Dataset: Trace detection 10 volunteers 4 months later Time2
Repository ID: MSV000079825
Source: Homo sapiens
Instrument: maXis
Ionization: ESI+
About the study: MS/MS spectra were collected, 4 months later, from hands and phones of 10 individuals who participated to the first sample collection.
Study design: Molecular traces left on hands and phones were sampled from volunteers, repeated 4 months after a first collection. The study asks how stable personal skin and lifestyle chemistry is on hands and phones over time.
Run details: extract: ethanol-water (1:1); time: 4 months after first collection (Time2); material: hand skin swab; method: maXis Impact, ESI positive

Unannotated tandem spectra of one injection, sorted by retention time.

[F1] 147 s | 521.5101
112.047|42.04  167.064|38.21  235.075|35.67  241.054|37.57  273.121|42.04  283.071|37.57  289.126|36.94  294.095|43.95  295.188|38.21  337.149|34.40  370.220|38.21  376.121|42.04  388.111|43.95  451.482|43.31  451.951|33.13  453.895|37.57  498.496|100.00  507.506|80.27  507.988|40.14  510.591|52.25  515.170|37.57  519.811|39.50

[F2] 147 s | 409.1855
125.061|35.21  175.078|31.64  177.058|28.56  180.032|35.21  229.003|28.56  233.071|29.59  251.172|32.64  257.089|32.15  265.067|32.15  270.074|29.08  278.170|30.10  300.215|28.56  317.193|38.26  323.105|35.21  326.150|31.13  341.244|53.56  365.154|50.49  365.205|31.64  386.137|31.64  389.099|31.13  407.186|51.51  409.181|100.00

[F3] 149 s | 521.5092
97.002|27.71  116.040|24.88  131.072|29.57  197.117|25.34  233.068|38.50  312.125|35.21  315.990|26.29  339.111|27.71  358.677|27.71  378.235|25.83  387.006|33.81  389.150|33.81  409.174|75.59  414.845|40.84  451.486|27.22  464.141|28.17  498.486|100.00  501.997|25.34  507.502|25.83  508.015|27.22  508.264|28.17  509.418|29.57

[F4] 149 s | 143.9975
82.024|43.85  84.960|46.14  90.094|40.77  104.009|100.00  111.025|58.45  116.971|53.86  120.984|41.53  122.018|49.22  124.995|39.99  125.984|46.14  127.005|47.68  132.042|8.46  134.049|40.77  143.996|36.91

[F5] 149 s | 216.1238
105.070|39.09  107.044|60.91  113.096|47.26  121.068|45.45  140.029|56.36  141.092|62.72  154.989|51.81  156.041|55.48  158.999|57.29  161.043|50.00  162.042|42.73  163.042|58.17  164.065|54.55  167.079|47.26  175.109|46.38  176.072|42.73  179.111|40.00  184.065|59.98  193.066|54.55  197.033|47.26  199.119|45.45  216.123|100.00

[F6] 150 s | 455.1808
113.067|5.89  189.044|12.32  206.042|5.44  207.051|7.43  215.064|5.16  221.085|5.26  233.070|12.87  234.069|5.62  251.084|6.61  259.085|8.15  277.097|12.77  285.231|4.89  316.022|5.98  321.115|9.06  342.027|5.62  349.108|7.15  365.152|13.95  395.196|6.79  409.174|100.00  410.177|18.48  452.912|6.34  453.229|9.69

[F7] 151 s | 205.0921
89.062|1.28  92.077|1.11  119.005|1.11  123.084|1.15  126.045|1.45  129.048|1.36  139.051|1.11  145.015|1.22  155.073|1.72  161.065|7.97  172.917|1.40  173.054|1.47  174.026|1.22  175.078|1.09  177.077|1.30  182.976|1.13  183.079|11.61  188.023|1.15  189.043|3.90  194.088|1.34  196.065|1.07  205.091|100.00

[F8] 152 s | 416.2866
133.085|37.35  146.046|16.11  175.094|11.86  183.094|12.76  203.082|11.86  208.076|12.52  225.083|11.86  237.072|14.32  247.129|15.88  283.061|12.08  283.169|12.76  291.130|12.52  314.167|12.98  314.210|12.30  319.054|14.32  326.988|16.11  360.119|12.76  368.212|12.98  371.226|57.47  372.239|19.02  414.159|12.30  416.289|100.00

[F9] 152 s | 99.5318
74.937|48.15  79.019|64.21  88.008|71.63  88.026|78.99  89.004|88.88  90.021|70.39  97.006|80.23  97.999|83.93  98.006|100.00

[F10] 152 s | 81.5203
79.018|100.00

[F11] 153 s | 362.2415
101.040|14.20  123.042|18.21  147.048|15.43  151.094|16.98  181.053|16.98  181.083|14.50  190.998|19.14  205.086|21.30  229.045|20.06  232.083|20.68  233.096|19.45  254.111|16.05  255.115|16.05  259.059|19.14  261.084|18.82  273.138|19.75  301.127|15.73  313.071|19.14  330.118|20.37  332.231|14.82  336.872|15.43  362.243|100.00

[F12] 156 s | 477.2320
133.084|39.40  178.082|16.55  191.075|13.28  195.055|14.22  196.023|12.82  207.141|16.32  213.028|15.61  227.098|16.55  239.049|15.38  251.097|15.61  291.120|13.53  306.873|13.99  410.096|16.32  415.251|100.00  417.259|13.53  433.150|13.76  439.215|22.38  440.210|17.48  459.168|14.92  459.215|32.18  460.228|22.38  477.230|97.90

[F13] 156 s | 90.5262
79.016|100.00  79.122|12.50  80.398|25.00  88.022|69.34  88.526|35.23  90.526|48.85

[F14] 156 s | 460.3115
89.060|8.28  90.064|3.27  115.035|3.37  133.035|3.50  133.087|16.37  152.059|3.00  169.045|2.82  174.108|2.87  177.114|12.65  178.119|2.87  193.070|3.18  194.085|4.14  195.063|4.91  227.101|6.00  263.136|2.96  327.202|5.69  351.104|3.00  415.257|41.75  416.251|17.97  439.207|9.69  444.775|2.96  460.313|100.00

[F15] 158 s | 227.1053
85.072|1.32  139.049|2.26  145.015|1.73  152.059|1.50  155.053|1.50  161.064|1.50  161.969|1.38  174.073|2.08  183.078|8.81  184.114|1.48  187.029|1.52  189.044|4.93  191.141|1.81  191.174|1.44  194.088|1.58  198.076|1.32  202.040|1.29  205.091|11.59  206.091|2.30  207.055|2.34  209.162|2.12  227.105|100.00

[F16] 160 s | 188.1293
99.079|8.56  107.089|13.27  117.070|7.28  118.962|8.84  124.113|7.84  125.094|21.83  135.975|8.13  136.080|7.14  142.120|22.11  147.955|17.11  148.071|7.56  152.106|18.54  153.094|10.56  154.086|6.85  155.051|7.14  159.119|6.85  163.966|8.42  169.089|8.13  170.119|100.00  171.119|22.68  176.077|8.56  188.131|17.41

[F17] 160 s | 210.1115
86.067|12.35  91.058|16.17  97.061|22.06  97.988|14.42  102.073|18.24  123.117|17.94  147.014|14.42  151.114|13.82  153.025|15.59  154.944|16.17  158.906|13.53  171.032|20.59  172.136|13.82  176.075|12.06  177.056|12.65  178.111|21.47  189.045|19.70  194.115|13.82  199.069|21.77  199.091|13.53  200.059|16.76  210.110|100.00

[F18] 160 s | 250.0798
86.095|58.37  137.943|41.67  140.036|60.03  162.067|50.00  174.092|51.70  179.098|53.36  182.994|47.52  183.124|44.18  184.054|53.36  193.033|48.34  193.062|64.21  197.128|41.67  201.012|100.00  202.065|57.54  202.088|48.34  202.977|42.53  204.036|41.67  213.110|41.67  232.055|43.35  239.037|49.17  240.091|49.17  250.077|89.19

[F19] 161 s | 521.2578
89.057|11.15  133.086|34.67  145.049|11.50  161.103|11.50  166.085|12.37  175.055|16.38  209.200|13.24  227.112|11.50  259.100|14.28  265.151|12.55  295.705|11.32  398.419|11.67  403.241|13.59  459.277|41.99  460.283|26.49  480.473|11.85  483.239|25.27  492.129|17.94  495.185|10.80  503.241|28.74  507.486|11.15  521.257|100.00

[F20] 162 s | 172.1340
81.072|18.32  83.086|15.53  95.087|18.02  109.100|25.78  126.154|7.76  132.006|22.67  133.044|19.25  137.094|13.98  147.039|18.95  150.013|15.83  154.120|19.87  155.006|16.46  155.106|61.47  156.113|13.66  157.085|12.73  160.067|18.95  161.058|18.32  172.136|100.00

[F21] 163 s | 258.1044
89.059|8.98  121.105|8.98  138.031|19.43  147.039|16.22  160.044|17.83  160.994|8.72  161.041|18.23  162.045|23.19  163.042|9.38  182.058|14.61  183.056|9.78  184.063|9.65  197.128|10.86  203.923|9.38  204.073|9.78  205.074|14.07  207.016|16.89  227.095|8.98  238.087|8.58  249.035|9.11  249.170|9.38  258.104|100.00

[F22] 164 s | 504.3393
133.083|26.27  195.124|7.76  218.104|6.83  226.106|7.18  249.118|14.59  257.135|7.41  263.133|6.95  267.070|7.29  267.148|14.23  271.116|13.31  272.116|7.06  317.166|7.76  327.251|9.84  331.165|10.42  341.078|8.22  396.052|7.64  423.069|6.95  437.232|9.49  459.275|14.00  460.286|13.66  461.278|9.38  504.339|100.00

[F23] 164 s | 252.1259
89.061|37.13  95.053|33.72  105.013|37.72  111.040|32.57  118.015|45.14  129.052|35.42  132.056|36.57  137.042|31.42  155.067|37.13  169.133|40.58  188.968|40.58  195.054|32.57  209.989|34.86  217.150|31.42  221.067|34.28  233.020|35.42  234.072|33.15  235.139|33.72  242.133|38.87  244.182|37.13  248.135|31.42  252.127|100.00

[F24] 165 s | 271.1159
85.031|26.93  95.086|27.86  158.964|23.74  159.084|22.38  173.135|23.74  174.026|22.83  181.077|23.74  196.040|25.12  219.113|28.76  222.066|31.96  226.049|25.56  230.971|24.66  233.038|30.59  235.164|25.56  242.081|36.99  247.023|24.66  248.075|23.29  248.960|23.74  249.956|30.13  257.115|26.03  269.143|22.83  271.116|100.00

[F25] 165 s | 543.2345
181.047|20.20  189.043|20.41  233.066|16.74  249.114|20.20  251.078|15.31  257.137|17.55  261.132|14.09  277.094|27.95  277.145|13.67  303.115|20.20  303.147|15.71  309.127|15.71  330.980|13.67  442.980|15.71  497.227|100.00  498.217|18.57  498.486|18.16  501.209|16.53  517.128|14.28  519.010|26.32  541.299|18.37  543.229|15.10

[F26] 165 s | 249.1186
116.034|2.27  133.088|2.20  145.016|1.96  159.076|1.90  161.065|10.08  161.096|1.86  162.068|2.60  163.029|3.45  179.071|2.03  183.081|3.86  187.077|2.03  203.005|2.27  203.048|1.83  205.090|3.45  207.081|1.90  213.110|2.30  218.095|2.06  227.102|15.56  231.043|1.96  233.067|5.99  235.823|2.13  249.117|100.00

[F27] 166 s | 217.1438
101.062|34.28  105.074|48.95  109.015|46.85  111.040|34.28  112.085|38.45  113.101|41.26  137.094|37.77  143.033|51.76  152.108|46.85  156.116|48.24  157.090|42.65  171.129|39.16  183.081|34.28  183.101|46.85  185.046|37.77  186.052|41.26  195.049|43.36  196.087|48.95  197.008|38.45  204.081|100.00  205.084|47.56  217.147|72.02

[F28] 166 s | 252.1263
80.056|25.78  81.068|23.69  89.060|95.46  102.070|23.34  124.083|65.53  133.086|100.00  134.086|24.39  146.092|21.25  155.096|37.62  164.103|23.00  166.108|24.05  177.113|70.75  186.123|22.30  194.063|24.05  199.123|25.78  201.039|25.10  221.085|24.39  221.115|24.74  221.146|21.95  230.103|22.30  231.056|47.39  252.122|24.05

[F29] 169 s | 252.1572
80.053|27.86  89.060|93.90  90.066|24.43  102.069|29.39  124.082|56.10  133.085|100.00  135.093|22.52  136.010|22.13  142.093|26.71  145.066|26.34  147.075|23.67  148.117|25.95  155.100|28.64  164.101|26.34  168.110|23.28  177.112|96.92  199.131|21.37  201.045|28.25  204.082|21.75  221.131|37.79  223.105|21.75  252.159|24.43

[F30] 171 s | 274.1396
80.053|19.21  89.061|63.62  102.067|29.03  111.072|8.11  124.081|19.42  129.050|6.83  131.070|11.31  132.982|8.00  133.087|44.19  134.086|10.03  146.095|13.12  155.099|27.95  156.108|7.79  164.106|12.38  168.113|13.77  177.113|31.49  189.993|6.83  199.127|12.27  221.143|11.10  264.115|6.94  272.128|21.88  274.138|100.00

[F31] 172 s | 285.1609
89.059|80.38  90.064|9.93  122.062|18.94  129.051|9.14  131.071|11.92  133.086|47.03  144.078|58.28  145.081|10.33  153.080|9.14  166.090|100.00  173.073|9.40  177.114|46.09  182.059|9.27  183.075|9.00  188.103|79.47  191.048|9.40  217.092|18.01  221.139|24.64  222.142|10.46  233.129|8.87  241.131|9.53  261.120|16.29

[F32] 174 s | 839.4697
173.997|14.06  178.082|17.97  185.168|17.71  249.117|16.15  264.044|14.06  265.054|13.28  267.064|13.81  293.147|100.00  313.068|15.37  320.104|16.93  340.065|15.37  386.149|14.84  387.108|20.57  398.988|14.84  421.046|13.28  437.115|13.54  566.316|42.70  566.795|24.48  636.125|15.62  670.340|16.66  676.740|17.19  676.833|16.41

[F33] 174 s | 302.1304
138.034|18.25  139.033|14.86  140.028|18.38  148.040|18.96  160.042|17.68  161.045|32.81  168.053|10.19  171.083|10.19  182.056|9.76  205.020|11.88  205.073|12.59  207.016|12.59  209.011|13.16  227.092|15.42  248.027|14.00  249.104|14.71  251.038|9.76  271.115|10.47  277.063|16.69  295.061|16.27  300.139|12.87  302.132|100.00

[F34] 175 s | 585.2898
89.064|3.96  131.075|3.63  164.124|3.40  181.051|3.51  217.106|3.68  237.111|3.35  240.118|3.57  263.127|4.07  271.121|3.35  277.096|4.07  280.089|3.90  293.142|11.71  315.156|30.74  315.659|7.70  316.153|3.90  367.193|5.02  383.951|4.85  525.280|9.54  568.304|3.35  575.825|3.40  583.293|54.74  585.288|100.00

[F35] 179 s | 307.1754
89.060|100.00  90.064|11.91  122.061|8.72  131.075|7.80  133.087|44.97  142.029|7.05  144.077|82.81  151.094|7.72  166.090|67.72  175.098|15.44  177.110|30.79  188.103|72.07  195.121|8.06  210.117|14.10  221.141|12.34  232.127|13.00  238.077|7.13  239.148|8.56  254.146|8.22  262.127|7.30  283.179|7.05  305.160|7.30

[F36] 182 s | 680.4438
89.059|7.97  131.072|5.63  133.086|19.31  163.082|4.53  175.096|4.90  177.112|7.53  201.110|4.53  222.143|7.03  289.150|4.39  305.922|5.85  337.166|4.61  368.105|4.61  502.238|5.34  591.383|4.53  613.344|13.61  635.390|14.49  636.394|6.88  659.351|5.27  660.341|7.03  676.786|5.34  677.357|6.73  680.444|100.00

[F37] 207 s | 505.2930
89.060|50.10  133.087|87.45  144.077|60.11  166.090|100.00  175.095|16.08  177.113|78.08  188.105|38.40  207.056|15.66  210.120|40.92  217.085|15.87  232.131|37.99  254.146|45.92  276.158|22.75  277.093|19.63  428.503|15.03  479.244|21.08  480.750|17.11  481.240|19.20  486.899|15.03  502.774|20.67  503.601|16.28  505.292|52.59

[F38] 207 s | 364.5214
89.062|63.87  102.066|25.61  111.040|21.91  124.080|21.91  131.063|21.59  133.086|100.00  160.995|23.76  166.090|25.92  167.065|25.61  168.108|22.53  177.116|39.18  189.043|47.82  195.118|23.76  195.767|24.38  196.084|22.22  199.126|26.23  207.049|25.29  210.093|25.61  210.116|35.48  272.142|21.91  362.191|32.71  362.682|28.39

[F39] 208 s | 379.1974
80.056|7.59  133.087|13.18  144.077|11.86  155.100|22.20  166.092|12.43  170.095|6.93  177.112|28.27  188.111|11.19  208.056|7.50  209.975|7.12  210.115|11.67  218.103|12.05  232.128|6.93  233.071|8.83  234.127|6.83  235.793|6.83  250.816|8.06  254.151|8.25  294.134|7.02  329.191|7.68  357.130|8.06  379.195|100.00

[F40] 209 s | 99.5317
79.017|48.44  88.008|56.25  88.023|44.53  89.002|33.59  92.037|46.88  96.020|58.59  97.011|54.69  97.029|100.00  98.008|50.78

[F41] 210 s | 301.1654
93.071|13.78  121.105|10.07  125.063|14.14  125.097|10.60  129.056|54.25  136.142|10.42  141.010|9.89  156.123|12.01  165.094|9.89  171.051|10.25  181.121|18.02  188.075|12.19  191.114|11.83  209.115|25.61  218.095|9.89  227.127|16.43  230.140|10.07  282.137|12.19  283.118|12.19  284.090|11.13  291.106|15.20  301.167|100.00

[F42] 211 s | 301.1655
93.075|13.37  111.049|10.36  121.065|10.55  122.038|10.36  125.066|10.17  129.054|10.36  131.096|11.87  137.062|52.34  145.105|10.74  148.044|10.93  153.055|9.98  181.122|19.21  191.106|11.68  194.058|11.11  199.138|10.74  209.117|28.61  227.127|10.55  236.092|9.79  239.111|13.75  249.145|10.74  271.135|10.36  301.162|100.00

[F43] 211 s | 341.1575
109.065|11.00  123.115|8.87  133.060|11.66  133.082|9.52  146.097|11.00  163.079|15.27  179.101|8.87  194.077|11.16  196.087|9.20  199.097|9.52  199.125|9.52  233.157|11.33  249.189|9.85  265.161|9.69  265.794|9.85  300.913|10.02  315.718|12.65  329.205|9.52  332.115|10.68  333.124|13.13  339.151|9.69  341.158|100.00

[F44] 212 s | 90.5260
79.018|100.00  85.022|31.74  88.004|36.50  88.022|70.36

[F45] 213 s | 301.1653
95.088|14.03  122.103|11.80  125.090|12.92  129.055|36.52  132.102|13.59  135.081|12.70  137.061|100.00  168.056|12.92  168.141|11.80  173.051|14.70  179.066|12.70  181.119|12.70  183.027|11.80  198.068|13.37  209.122|18.48  211.075|12.92  220.054|17.82  227.128|13.59  244.151|14.26  273.110|12.70  283.151|16.93  301.164|34.74

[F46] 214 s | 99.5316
88.022|100.00  90.946|64.84  97.010|89.21

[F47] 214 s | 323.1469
85.064|20.29  133.062|22.46  135.111|19.92  140.977|25.37  152.121|19.57  154.118|21.37  165.089|19.20  166.065|19.20  172.005|20.65  183.100|23.19  187.028|22.11  201.003|19.20  222.116|19.92  236.053|23.19  253.103|27.17  272.116|21.02  283.121|23.55  304.083|19.20  311.148|20.29  320.820|22.11  321.166|48.90  323.150|100.00

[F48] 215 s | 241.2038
84.081|4.78  109.013|5.00  113.058|6.48  123.042|5.31  123.115|16.47  124.091|4.78  140.142|6.16  142.993|5.42  143.067|5.31  155.083|5.10  163.146|6.59  188.137|6.27  192.873|5.10  200.983|4.89  203.062|5.21  205.078|5.31  209.044|5.31  209.070|7.65  209.131|8.72  219.066|5.42  220.125|5.00  241.203|100.00

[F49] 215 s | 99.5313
79.000|89.84  88.025|100.00

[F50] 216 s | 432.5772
80.057|19.02  89.060|33.57  102.068|49.71  124.080|16.86  133.086|75.49  146.094|26.07  155.099|37.04  164.101|13.98  166.090|38.18  177.111|100.00  199.130|13.26  210.117|12.68  221.140|27.10  232.127|16.86  233.071|11.82  285.231|14.40  309.191|12.96  327.210|14.70  417.215|12.39  425.244|12.83  429.880|16.43  430.230|20.75

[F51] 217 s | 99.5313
79.024|78.81  88.004|92.43  97.028|100.00

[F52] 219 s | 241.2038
95.086|30.96  109.101|31.74  121.070|34.91  123.113|51.61  124.120|44.43  125.099|46.83  126.963|43.65  140.145|36.50  147.114|38.89  162.057|34.91  167.069|32.54  183.175|44.43  187.004|33.33  203.082|45.24  207.092|40.48  208.133|57.13  209.111|31.74  224.177|38.09  225.119|43.65  226.034|51.61  230.092|55.57  241.205|100.00

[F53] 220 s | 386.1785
87.041|9.78  124.075|9.78  144.076|11.24  151.035|9.34  163.112|11.97  169.118|9.64  174.076|9.64  189.048|14.16  199.121|10.51  209.120|11.24  224.107|10.95  227.133|14.31  239.099|11.39  264.113|100.00  265.090|10.07  283.087|11.82  285.127|9.49  301.094|13.57  319.114|13.87  374.679|12.41  380.224|11.97  384.205|34.45

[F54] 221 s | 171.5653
93.073|14.92  95.089|19.01  113.096|18.42  114.030|18.13  120.058|20.18  122.018|19.30  125.104|17.25  125.987|14.33  132.003|47.95  139.011|18.42  141.022|19.30  143.053|15.50  148.023|17.25  151.053|26.90  153.094|23.10  153.126|16.37  155.107|17.25  155.825|15.21  160.055|100.00  160.135|15.78  161.008|17.54  169.061|20.18

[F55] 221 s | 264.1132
117.076|24.27  145.063|20.96  149.010|18.38  167.074|19.48  171.118|16.54  173.062|65.43  185.009|17.29  185.036|21.69  190.063|38.96  205.084|100.00  207.098|22.79  213.089|16.54  217.082|38.96  218.130|19.85  223.108|17.29  229.163|22.42  235.148|22.42  241.097|24.27  245.119|20.96  255.100|18.38  256.133|18.75  264.113|52.20

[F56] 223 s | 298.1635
111.042|7.01  111.082|7.77  115.041|7.51  123.084|7.26  153.035|8.79  191.185|6.88  198.152|8.92  207.104|7.01  211.074|7.14  213.084|7.39  217.091|8.41  225.116|6.75  235.084|6.88  251.040|8.15  252.094|7.39  261.155|8.03  263.033|7.14  275.045|7.77  275.082|7.39  279.110|7.01  292.950|7.51  298.162|100.00

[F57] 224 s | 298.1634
99.053|14.49  115.088|11.88  166.067|13.78  174.097|13.78  175.152|12.12  189.034|13.54  199.072|13.06  203.102|19.48  211.078|14.72  215.096|13.31  226.962|12.12  227.094|12.59  232.941|12.59  253.125|13.54  254.076|12.59  257.067|11.88  257.250|11.88  263.143|18.76  276.261|13.78  278.123|17.81  291.038|13.06  298.161|100.00

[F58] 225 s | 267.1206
95.086|17.19  101.064|14.61  121.101|16.33  152.020|18.33  157.987|13.18  188.067|20.35  191.064|14.61  193.122|20.92  206.975|13.76  216.078|13.18  222.185|15.48  225.155|16.61  233.136|18.91  246.089|16.04  247.105|40.70  248.088|16.04  250.076|14.04  250.136|14.33  251.160|16.91  253.899|14.33  256.112|20.35  267.121|100.00

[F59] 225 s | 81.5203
79.017|100.00

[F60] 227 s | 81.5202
79.017|100.00  79.515|31.18

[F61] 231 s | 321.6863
76.039|42.77  127.111|47.56  162.060|6.93  164.079|6.93  194.089|6.93  196.101|42.97  197.104|9.37  200.091|11.00  202.144|100.00  214.113|51.61  215.115|12.83  232.122|34.01  233.131|12.22  240.091|26.27  241.099|12.32  250.134|24.04  258.101|46.75  259.105|12.62  276.113|52.54  277.121|10.39  277.146|9.06  315.124|10.89

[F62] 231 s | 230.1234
109.096|29.52  115.144|19.52  119.081|25.24  127.111|100.00  128.116|22.85  128.991|6.19  179.200|14.76  185.085|21.90  194.080|28.10  196.100|26.66  197.103|31.42  198.077|16.19  199.176|8.09  212.170|18.57  214.108|22.85

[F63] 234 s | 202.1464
76.041|88.18  77.043|4.39  109.101|4.89  127.113|84.52  128.116|8.44  156.140|3.11  184.134|5.42  202.146|100.00
